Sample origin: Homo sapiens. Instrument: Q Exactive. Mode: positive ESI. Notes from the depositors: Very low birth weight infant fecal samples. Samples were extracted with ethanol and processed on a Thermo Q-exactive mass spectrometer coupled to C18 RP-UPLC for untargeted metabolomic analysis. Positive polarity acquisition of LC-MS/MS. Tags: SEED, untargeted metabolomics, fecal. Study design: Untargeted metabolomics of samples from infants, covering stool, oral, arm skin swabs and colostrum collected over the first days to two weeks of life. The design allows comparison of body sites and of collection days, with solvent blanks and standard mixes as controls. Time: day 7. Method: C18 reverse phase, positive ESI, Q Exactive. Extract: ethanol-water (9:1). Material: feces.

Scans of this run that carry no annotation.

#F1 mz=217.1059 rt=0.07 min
55.055:5 69.070:4 83.049:6 84.960:4 101.059:4 111.044:14 131.002:5 149.012:14 155.070:19 157.026:21 173.081:24 176.934:7 176.972:5 177.007:22 193.948:5 194.944:78 198.876:3 217.105:100

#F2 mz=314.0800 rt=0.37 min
57.034:5 75.044:6 89.060:2 97.029:18 105.034:16 131.071:4 136.062:32 140.068:4 149.060:100 149.080:3 296.075:4

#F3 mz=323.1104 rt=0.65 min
70.066:53 112.087:25 147.843:5 151.982:5 248.937:8 276.931:7 323.110:100

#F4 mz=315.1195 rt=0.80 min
105.034:16 149.060:100 150.063:11

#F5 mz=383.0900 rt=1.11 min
86.068:5 140.068:42 185.042:22 202.099:5 221.042:9 303.858:7 341.793:6 383.095:100

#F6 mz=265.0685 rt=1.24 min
65.939:4 70.066:9 84.960:5 94.060:5 101.025:4 191.069:5 201.055:7 207.037:5 225.110:8 237.908:8 265.068:100

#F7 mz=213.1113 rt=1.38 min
93.070:8 107.086:36 109.065:10 121.101:12 123.080:13 131.086:18 133.101:10 135.080:15 149.096:30 150.063:9 151.076:47 153.091:23 169.086:100 170.090:9 177.091:40 195.102:87 196.105:12 213.110:78

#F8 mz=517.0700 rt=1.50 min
123.044:5 139.039:5 222.968:5 252.979:16 264.978:23 265.987:13 266.993:7 277.985:6 301.987:4 314.994:7 316.005:13 325.000:18 338.006:5 343.999:100 345.005:35 362.010:5 363.014:6 476.041:6

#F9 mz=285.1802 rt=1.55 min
87.044:2 89.060:100 90.063:46 91.064:5 133.086:33 134.089:27 135.091:4 177.112:4 178.116:7 240.152:2

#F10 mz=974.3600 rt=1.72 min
97.028:5 115.039:11 133.049:4 153.055:5 167.070:4 185.081:100 186.085:11 194.057:9 196.973:3 197.081:4 209.081:21 227.091:16 263.092:4 281.102:14 317.123:3 347.134:2 388.906:2 538.230:2

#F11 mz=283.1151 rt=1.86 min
70.066:1 89.060:4 99.044:1 109.065:1 123.081:1 133.086:2 215.060:1 239.149:1 241.016:2 243.054:1 247.133:1 259.026:2 261.065:1 265.141:24 266.145:4 283.115:100

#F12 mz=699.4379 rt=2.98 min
229.075:8 241.111:3 247.086:3 251.096:4 269.106:18 287.116:3 333.174:8 351.185:13 352.188:3 369.195:100 370.198:17 387.206:34 388.209:6 410.222:3 699.438:2

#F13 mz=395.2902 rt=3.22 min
81.070:36 93.070:28 95.086:39 105.070:25 107.086:49 109.101:31 121.101:31 125.096:53 127.112:36 133.101:34 145.101:37 147.117:31 155.107:25 157.101:26 159.117:37 211.148:36 253.195:38 395.295:100

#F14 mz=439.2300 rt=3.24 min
59.050:9 81.070:10 85.065:8 93.070:10 95.086:15 107.086:12 109.065:8 111.081:8 119.086:9 121.101:9 123.081:9 125.096:13 133.101:9 195.100:8 197.154:8 211.095:10 351.185:12 439.225:100

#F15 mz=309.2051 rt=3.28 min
57.034:20 67.055:22 81.070:42 93.070:22 97.101:23 99.044:36 107.086:29 109.065:20 119.086:35 123.081:33 125.096:30 145.101:21 147.081:23 193.123:75 273.185:48 291.195:100 292.199:21 309.203:96

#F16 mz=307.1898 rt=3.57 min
55.055:17 73.065:31 81.070:15 95.086:22 97.101:29 107.085:17 109.101:18 123.080:15 125.096:33 127.112:19 137.096:16 187.148:14 189.113:23 215.144:15 271.169:15 289.180:75 290.183:14 307.188:100

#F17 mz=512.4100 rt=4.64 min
57.070:28 71.086:25 73.065:6 85.101:18 87.044:4 89.060:100 90.063:4 97.101:4 99.117:3 117.091:4 133.086:47 134.089:3 177.112:14 257.248:5 301.273:3 327.201:5 447.348:3 495.389:6

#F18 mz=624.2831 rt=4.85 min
105.034:32 106.037:2 163.076:100 164.079:10 221.118:3

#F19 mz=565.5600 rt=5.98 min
95.086:2 264.269:10 281.295:27 282.279:91 283.282:15 299.306:21 300.310:3 309.326:34 310.310:100 311.312:19 327.336:18 392.482:3 565.565:12

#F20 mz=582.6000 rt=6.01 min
57.070:7 81.070:4 89.060:5 95.085:5 107.899:5 147.117:5 169.792:4 175.971:4 183.227:5 195.103:6 213.188:5 281.295:40 282.278:100 283.282:21 299.306:26 411.362:6 442.191:5 537.535:20

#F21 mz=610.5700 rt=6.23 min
81.070:3 82.065:5 95.086:4 97.101:2 121.101:4 236.237:10 252.268:20 264.268:100 265.273:16 281.294:5 282.278:23 283.284:3 299.305:2 309.327:5 310.309:16 327.337:3 562.558:5 565.562:4

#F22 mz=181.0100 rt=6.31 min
57.935:3 98.961:10 114.956:2 116.972:100 117.981:4 125.972:5 139.098:2 139.988:90 140.082:4 140.996:17 141.066:4 148.962:2 164.082:7

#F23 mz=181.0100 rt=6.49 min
57.935:4 98.961:9 114.956:2 116.972:100 117.981:4 125.972:6 138.103:4 139.098:4 139.988:93 140.082:6 140.996:19 141.066:5 164.082:7

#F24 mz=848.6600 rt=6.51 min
73.047:7 91.057:31 149.045:23 167.056:39 221.085:25 222.087:6 225.043:60 226.044:12 227.041:7 239.095:100 240.096:30 241.092:18 295.103:19 296.104:20 297.101:7 299.060:35 300.061:15 369.121:12

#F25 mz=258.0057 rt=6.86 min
80.948:13 87.977:100 90.977:10 104.008:72 105.004:11 107.060:5 147.014:14 148.009:2 155.964:3 190.020:23

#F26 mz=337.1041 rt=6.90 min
89.922:1 90.977:10 91.979:1 139.983:1 158.964:5 172.087:1 180.955:1 184.889:1 226.952:3 296.150:3 303.953:1 337.104:100

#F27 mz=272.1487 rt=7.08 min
64.978:1 104.008:1 124.087:7 135.003:7 148.087:4 149.071:6 162.998:9 184.889:2 190.097:2 214.097:1 230.091:1 230.140:45 230.985:1 231.124:24 231.143:5 232.069:20 232.127:2 272.150:100

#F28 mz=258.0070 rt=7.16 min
80.948:14 87.977:100 90.977:10 104.008:78 105.004:10 120.987:2 147.014:16 148.009:4 155.964:2 190.020:20

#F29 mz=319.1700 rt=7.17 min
64.978:3 80.948:7 82.945:13 90.977:3 184.889:13 319.166:100

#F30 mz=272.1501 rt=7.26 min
64.978:2 90.977:5 124.087:6 135.003:9 148.087:5 149.071:6 162.998:9 172.087:1 184.889:2 189.115:2 214.097:2 225.112:1 230.140:48 231.124:24 231.144:6 232.070:17 232.127:4 272.150:100

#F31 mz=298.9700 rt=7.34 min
87.044:5 87.977:22 89.060:18 90.977:36 104.008:12 133.086:9 135.003:2 147.014:2 162.998:100 164.001:7 184.889:25 185.889:3 190.020:11 230.985:5 283.174:6

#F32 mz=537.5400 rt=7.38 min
64.978:4 104.008:3 107.036:2 140.913:2 160.900:2 233.028:2 281.295:41 282.278:100 283.283:20 299.061:9 299.306:28 300.308:4 301.057:3 397.811:2 489.682:3 495.829:3 537.534:9

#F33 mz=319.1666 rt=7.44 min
58.066:1 64.978:2 67.030:1 79.099:1 80.947:2 82.945:13 90.977:3 182.895:3 184.889:13 315.830:2 319.166:100

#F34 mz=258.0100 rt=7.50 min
80.948:8 87.977:100 90.977:8 104.008:82 105.004:11 120.987:2 147.014:19 148.009:5 155.965:5 190.020:25

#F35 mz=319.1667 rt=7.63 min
59.982:1 75.953:1 76.022:1 80.948:2 82.945:9 86.907:1 184.889:13 237.082:2 284.872:2 319.167:100

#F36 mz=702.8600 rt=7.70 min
90.977:51 158.964:55 226.952:100 227.955:3 294.938:4 362.927:14 430.914:3

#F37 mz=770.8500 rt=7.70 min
90.977:48 158.964:56 226.952:100 227.955:3 294.938:4 362.927:15 430.914:6
